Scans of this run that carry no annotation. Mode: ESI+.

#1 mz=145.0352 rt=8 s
m/z 84.9598 intensiteit 100.0 | m/z 99.0442 intensiteit 4.4 | m/z 102.9703 intensiteit 24.5 | m/z 120.9809 intensiteit 12.2 | m/z 121.9662 intensiteit 12.7 | m/z 122.0193 intensiteit 34.2

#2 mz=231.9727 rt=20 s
m/z 60.0449 intensiteit 3.6 | m/z 80.9481 intensiteit 10.2 | m/z 86.0965 intensiteit 3.0 | m/z 118.0863 intensiteit 100.0 | m/z 119.0899 intensiteit 10.3 | m/z 174.0139 intensiteit 4.3

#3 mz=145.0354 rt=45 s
m/z 84.9599 intensiteit 100.0 | m/z 86.0966 intensiteit 3.9 | m/z 97.0077 intensiteit 3.4 | m/z 99.0442 intensiteit 4.6 | m/z 102.9704 intensiteit 23.8 | m/z 120.9809 intensiteit 13.8 | m/z 121.9662 intensiteit 5.1 | m/z 122.0194 intensiteit 42.8

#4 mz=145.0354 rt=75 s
m/z 56.9653 intensiteit 3.5 | m/z 84.9599 intensiteit 100.0 | m/z 97.0078 intensiteit 3.1 | m/z 99.0442 intensiteit 4.5 | m/z 102.9704 intensiteit 25.8 | m/z 120.9810 intensiteit 13.0 | m/z 121.9663 intensiteit 5.9 | m/z 122.0194 intensiteit 43.9

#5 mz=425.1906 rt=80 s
m/z 51.9700 intensiteit 5.9 | m/z 90.9770 intensiteit 7.3 | m/z 104.1075 intensiteit 11.2 | m/z 184.0737 intensiteit 9.2 | m/z 219.1822 intensiteit 6.8 | m/z 313.3525 intensiteit 7.6 | m/z 425.1920 intensiteit 100.0

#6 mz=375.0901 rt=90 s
m/z 68.8893 intensiteit 3.5 | m/z 181.9795 intensiteit 43.1 | m/z 193.9796 intensiteit 6.1 | m/z 199.9896 intensiteit 46.3 | m/z 237.9693 intensiteit 5.7 | m/z 334.0643 intensiteit 43.5 | m/z 343.0447 intensiteit 4.7 | m/z 352.0743 intensiteit 100.0

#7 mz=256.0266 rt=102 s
m/z 84.9599 intensiteit 10.8 | m/z 89.0598 intensiteit 3.0 | m/z 138.9842 intensiteit 5.6 | m/z 158.9286 intensiteit 5.5 | m/z 171.0102 intensiteit 6.3 | m/z 176.9388 intensiteit 7.3 | m/z 186.9229 intensiteit 3.1 | m/z 189.0211 intensiteit 4.9 | m/z 204.9336 intensiteit 8.6 | m/z 214.9176 intensiteit 3.1 | m/z 215.0003 intensiteit 3.8 | m/z 222.9444 intensiteit 3.8 | m/z 232.9289 intensiteit 16.1 | m/z 233.0110 intensiteit 100.0 | m/z 234.0135 intensiteit 3.1 | m/z 250.9390 intensiteit 13.1 | m/z 251.0221 intensiteit 8.1 | m/z 256.0258 intensiteit 5.6

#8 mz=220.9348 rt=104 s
m/z 90.9767 intensiteit 100.0 | m/z 93.0701 intensiteit 3.8 | m/z 103.0995 intensiteit 4.6 | m/z 111.0804 intensiteit 5.2 | m/z 139.0758 intensiteit 45.6 | m/z 140.0791 intensiteit 5.7 | m/z 167.0706 intensiteit 33.8 | m/z 167.8045 intensiteit 3.8 | m/z 208.2332 intensiteit 3.8

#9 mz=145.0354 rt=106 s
m/z 56.9653 intensiteit 3.7 | m/z 84.9600 intensiteit 100.0 | m/z 97.0078 intensiteit 3.9 | m/z 99.0443 intensiteit 4.6 | m/z 102.9704 intensiteit 26.5 | m/z 120.9810 intensiteit 12.6 | m/z 121.9663 intensiteit 6.0 | m/z 122.0194 intensiteit 46.7

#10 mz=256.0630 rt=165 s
m/z 72.9373 intensiteit 3.6 | m/z 84.0809 intensiteit 3.8 | m/z 84.9597 intensiteit 15.7 | m/z 89.0598 intensiteit 7.7 | m/z 90.9478 intensiteit 7.3 | m/z 133.0863 intensiteit 3.6 | m/z 140.9997 intensiteit 6.7 | m/z 151.0207 intensiteit 12.5 | m/z 158.9282 intensiteit 6.6 | m/z 176.9388 intensiteit 18.9 | m/z 204.9330 intensiteit 18.1 | m/z 214.9174 intensiteit 3.1 | m/z 215.0367 intensiteit 100.0 | m/z 216.0388 intensiteit 3.6 | m/z 222.9441 intensiteit 8.3 | m/z 232.9283 intensiteit 32.9 | m/z 233.0471 intensiteit 50.1 | m/z 250.9384 intensiteit 17.5

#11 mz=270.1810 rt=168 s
m/z 81.0700 intensiteit 2.5 | m/z 83.0493 intensiteit 10.2 | m/z 93.0703 intensiteit 6.6 | m/z 95.0493 intensiteit 3.6 | m/z 95.0858 intensiteit 3.1 | m/z 105.0701 intensiteit 2.7 | m/z 114.0663 intensiteit 84.1 | m/z 131.0855 intensiteit 2.8 | m/z 132.0769 intensiteit 18.4 | m/z 139.1119 intensiteit 8.2 | m/z 149.0964 intensiteit 3.4 | m/z 175.1123 intensiteit 2.8 | m/z 210.1490 intensiteit 75.0 | m/z 211.1330 intensiteit 10.6 | m/z 211.1525 intensiteit 7.7 | m/z 247.0254 intensiteit 13.6 | m/z 252.1718 intensiteit 20.5 | m/z 270.1835 intensiteit 100.0

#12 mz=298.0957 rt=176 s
m/z 81.0703 intensiteit 3.2 | m/z 84.9600 intensiteit 3.5 | m/z 86.0967 intensiteit 3.4 | m/z 104.1073 intensiteit 3.7 | m/z 211.0644 intensiteit 12.6 | m/z 213.0801 intensiteit 15.2 | m/z 229.0748 intensiteit 100.0 | m/z 231.0913 intensiteit 12.2 | m/z 232.9292 intensiteit 8.3 | m/z 247.0851 intensiteit 43.6 | m/z 250.9393 intensiteit 5.4 | m/z 257.0696 intensiteit 16.0 | m/z 275.0800 intensiteit 96.3 | m/z 276.0844 intensiteit 3.3 | m/z 293.0895 intensiteit 3.5

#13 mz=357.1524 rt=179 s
m/z 56.0501 intensiteit 2.0 | m/z 70.0654 intensiteit 2.0 | m/z 71.0493 intensiteit 1.8 | m/z 72.0810 intensiteit 2.4 | m/z 86.0966 intensiteit 2.7 | m/z 90.9766 intensiteit 2.7 | m/z 104.1068 intensiteit 2.6 | m/z 114.0663 intensiteit 39.5 | m/z 152.0820 intensiteit 48.5 | m/z 153.0853 intensiteit 2.8 | m/z 184.1083 intensiteit 59.0 | m/z 185.1118 intensiteit 11.8 | m/z 261.0418 intensiteit 8.4 | m/z 283.1505 intensiteit 2.3 | m/z 317.0684 intensiteit 2.3 | m/z 324.1915 intensiteit 11.3 | m/z 325.1946 intensiteit 2.4 | m/z 357.1523 intensiteit 100.0

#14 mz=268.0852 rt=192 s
m/z 171.0329 intensiteit 6.5 | m/z 189.0433 intensiteit 6.2 | m/z 209.0480 intensiteit 5.8 | m/z 227.0592 intensiteit 47.1 | m/z 245.0696 intensiteit 100.0 | m/z 246.0730 intensiteit 4.6 | m/z 250.1550 intensiteit 29.9 | m/z 263.0801 intensiteit 43.7

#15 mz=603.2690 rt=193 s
m/z 227.0589 intensiteit 17.7 | m/z 245.0696 intensiteit 100.0 | m/z 246.0730 intensiteit 5.3 | m/z 263.0800 intensiteit 56.5 | m/z 264.0837 intensiteit 3.0 | m/z 415.1642 intensiteit 97.4 | m/z 416.1674 intensiteit 10.8

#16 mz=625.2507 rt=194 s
m/z 86.0966 intensiteit 4.7 | m/z 104.1070 intensiteit 13.0 | m/z 184.0737 intensiteit 12.2 | m/z 211.0941 intensiteit 21.1 | m/z 249.0409 intensiteit 36.7 | m/z 267.0515 intensiteit 100.0 | m/z 437.1460 intensiteit 90.2 | m/z 438.1500 intensiteit 9.5

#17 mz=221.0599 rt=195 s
m/z 56.9653 intensiteit 13.4 | m/z 157.0172 intensiteit 14.4 | m/z 175.0279 intensiteit 100.0 | m/z 193.0385 intensiteit 48.0 | m/z 198.0441 intensiteit 4.3

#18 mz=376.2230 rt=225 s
m/z 79.0545 intensiteit 5.2 | m/z 81.0701 intensiteit 4.8 | m/z 86.0966 intensiteit 5.1 | m/z 91.0544 intensiteit 5.9 | m/z 93.0699 intensiteit 4.9 | m/z 105.0700 intensiteit 5.8 | m/z 114.0662 intensiteit 32.9 | m/z 117.0694 intensiteit 4.6 | m/z 152.0818 intensiteit 4.5 | m/z 184.0730 intensiteit 4.6 | m/z 257.1750 intensiteit 11.0 | m/z 259.1706 intensiteit 8.0 | m/z 277.1793 intensiteit 7.5 | m/z 287.1634 intensiteit 9.9 | m/z 305.1734 intensiteit 9.2 | m/z 340.2029 intensiteit 5.2 | m/z 358.2130 intensiteit 22.1 | m/z 376.2187 intensiteit 100.0

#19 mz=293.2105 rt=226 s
m/z 55.0548 intensiteit 30.0 | m/z 67.0546 intensiteit 48.0 | m/z 79.0543 intensiteit 41.7 | m/z 81.0701 intensiteit 59.3 | m/z 93.0699 intensiteit 41.2 | m/z 95.0492 intensiteit 35.4 | m/z 95.0857 intensiteit 67.8 | m/z 97.1013 intensiteit 38.8 | m/z 101.0596 intensiteit 42.2 | m/z 107.0855 intensiteit 50.7 | m/z 111.0804 intensiteit 36.7 | m/z 119.0857 intensiteit 43.5 | m/z 125.0959 intensiteit 39.5 | m/z 137.0459 intensiteit 46.9 | m/z 151.1121 intensiteit 100.0 | m/z 163.1123 intensiteit 38.0 | m/z 275.2006 intensiteit 96.1 | m/z 293.2091 intensiteit 97.7

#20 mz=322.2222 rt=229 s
m/z 67.0548 intensiteit 45.1 | m/z 74.9593 intensiteit 38.2 | m/z 81.0697 intensiteit 54.1 | m/z 104.1069 intensiteit 100.0 | m/z 107.0854 intensiteit 47.3 | m/z 114.0665 intensiteit 57.0 | m/z 146.9816 intensiteit 89.0 | m/z 184.0730 intensiteit 60.5 | m/z 221.0548 intensiteit 70.4 | m/z 259.0867 intensiteit 64.0 | m/z 274.8853 intensiteit 47.1

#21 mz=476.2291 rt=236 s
m/z 104.1069 intensiteit 10.3 | m/z 148.0039 intensiteit 38.0 | m/z 184.0742 intensiteit 3.4 | m/z 190.0146 intensiteit 35.5 | m/z 190.0713 intensiteit 16.3 | m/z 195.0995 intensiteit 9.4 | m/z 333.2038 intensiteit 100.0 | m/z 334.2082 intensiteit 4.2

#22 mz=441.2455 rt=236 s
m/z 79.0549 intensiteit 3.9 | m/z 81.0699 intensiteit 3.9 | m/z 83.0861 intensiteit 3.5 | m/z 93.0704 intensiteit 4.0 | m/z 95.0491 intensiteit 4.7 | m/z 97.0651 intensiteit 3.4 | m/z 99.0441 intensiteit 3.3 | m/z 104.1079 intensiteit 4.2 | m/z 114.0663 intensiteit 100.0 | m/z 132.0767 intensiteit 46.7 | m/z 140.0685 intensiteit 24.0 | m/z 151.1115 intensiteit 4.4 | m/z 184.0735 intensiteit 4.3 | m/z 193.1224 intensiteit 4.4 | m/z 196.0941 intensiteit 3.8 | m/z 422.2650 intensiteit 15.7 | m/z 424.2797 intensiteit 5.7

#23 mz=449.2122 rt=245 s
m/z 136.0618 intensiteit 3.7 | m/z 137.0459 intensiteit 33.8 | m/z 205.0450 intensiteit 3.3 | m/z 233.0762 intensiteit 3.4 | m/z 247.0916 intensiteit 100.0 | m/z 248.0953 intensiteit 5.8

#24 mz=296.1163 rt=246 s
m/z 81.0701 intensiteit 3.3 | m/z 199.0643 intensiteit 7.2 | m/z 217.0751 intensiteit 6.7 | m/z 225.0799 intensiteit 7.7 | m/z 232.9285 intensiteit 7.6 | m/z 237.0795 intensiteit 7.7 | m/z 243.0905 intensiteit 3.3 | m/z 250.9390 intensiteit 5.5 | m/z 255.0904 intensiteit 49.6 | m/z 256.0932 intensiteit 3.0 | m/z 273.1008 intensiteit 100.0 | m/z 274.1044 intensiteit 5.1 | m/z 278.1823 intensiteit 3.1 | m/z 291.1110 intensiteit 88.6 | m/z 292.1147 intensiteit 6.5 | m/z 296.1165 intensiteit 3.0

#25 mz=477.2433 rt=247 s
m/z 137.0458 intensiteit 9.6 | m/z 184.0733 intensiteit 7.2 | m/z 227.1279 intensiteit 9.1 | m/z 239.1255 intensiteit 5.8 | m/z 250.1550 intensiteit 26.7 | m/z 261.1072 intensiteit 100.0 | m/z 268.1650 intensiteit 10.1

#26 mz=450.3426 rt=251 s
m/z 81.0700 intensiteit 3.0 | m/z 93.0700 intensiteit 4.1 | m/z 104.1070 intensiteit 4.4 | m/z 107.0858 intensiteit 3.5 | m/z 111.0803 intensiteit 3.4 | m/z 125.0960 intensiteit 7.8 | m/z 133.1014 intensiteit 3.8 | m/z 137.0459 intensiteit 100.0 | m/z 138.0496 intensiteit 9.0 | m/z 153.0911 intensiteit 3.3 | m/z 189.1121 intensiteit 3.9 | m/z 227.1283 intensiteit 10.2 | m/z 229.1434 intensiteit 8.5 | m/z 245.1384 intensiteit 10.6 | m/z 269.1752 intensiteit 8.8 | m/z 397.2227 intensiteit 4.4

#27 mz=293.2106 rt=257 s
m/z 55.0548 intensiteit 33.2 | m/z 67.0546 intensiteit 45.0 | m/z 69.0702 intensiteit 41.8 | m/z 81.0701 intensiteit 48.1 | m/z 93.0698 intensiteit 37.3 | m/z 95.0492 intensiteit 56.5 | m/z 95.0854 intensiteit 41.9 | m/z 105.0699 intensiteit 39.6 | m/z 107.0857 intensiteit 55.9 | m/z 114.0663 intensiteit 34.8 | m/z 119.0856 intensiteit 35.2 | m/z 125.0963 intensiteit 31.7 | m/z 133.1011 intensiteit 36.4 | m/z 151.1118 intensiteit 56.8 | m/z 159.1168 intensiteit 31.9 | m/z 163.1117 intensiteit 36.5 | m/z 275.2000 intensiteit 91.7 | m/z 293.2081 intensiteit 100.0

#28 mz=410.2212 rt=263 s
m/z 151.1113 intensiteit 3.8 | m/z 229.0747 intensiteit 24.2 | m/z 241.1107 intensiteit 4.2 | m/z 247.0855 intensiteit 10.4 | m/z 251.0956 intensiteit 3.5 | m/z 269.1059 intensiteit 22.0 | m/z 287.1165 intensiteit 5.6 | m/z 333.1732 intensiteit 14.7 | m/z 351.1845 intensiteit 24.7 | m/z 369.1951 intensiteit 100.0 | m/z 370.1988 intensiteit 9.4 | m/z 387.2056 intensiteit 41.7 | m/z 388.2075 intensiteit 3.8

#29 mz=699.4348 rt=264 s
m/z 229.0748 intensiteit 12.4 | m/z 247.0854 intensiteit 5.1 | m/z 269.1061 intensiteit 8.7 | m/z 333.1730 intensiteit 6.2 | m/z 351.1836 intensiteit 11.8 | m/z 353.2311 intensiteit 3.6 | m/z 369.1941 intensiteit 100.0 | m/z 370.1977 intensiteit 8.8 | m/z 387.2055 intensiteit 21.9

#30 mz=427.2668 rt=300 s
m/z 67.0546 intensiteit 4.1 | m/z 79.0543 intensiteit 8.4 | m/z 81.0702 intensiteit 13.5 | m/z 83.0857 intensiteit 4.8 | m/z 93.0701 intensiteit 4.8 | m/z 95.0853 intensiteit 5.7 | m/z 97.1011 intensiteit 4.6 | m/z 105.0700 intensiteit 6.4 | m/z 109.1011 intensiteit 7.5 | m/z 115.0761 intensiteit 4.2 | m/z 121.1012 intensiteit 4.4 | m/z 125.0966 intensiteit 5.8 | m/z 229.0762 intensiteit 4.5 | m/z 242.2132 intensiteit 5.9 | m/z 355.2619 intensiteit 8.0 | m/z 356.2638 intensiteit 5.7 | m/z 373.2385 intensiteit 4.6 | m/z 427.2727 intensiteit 100.0
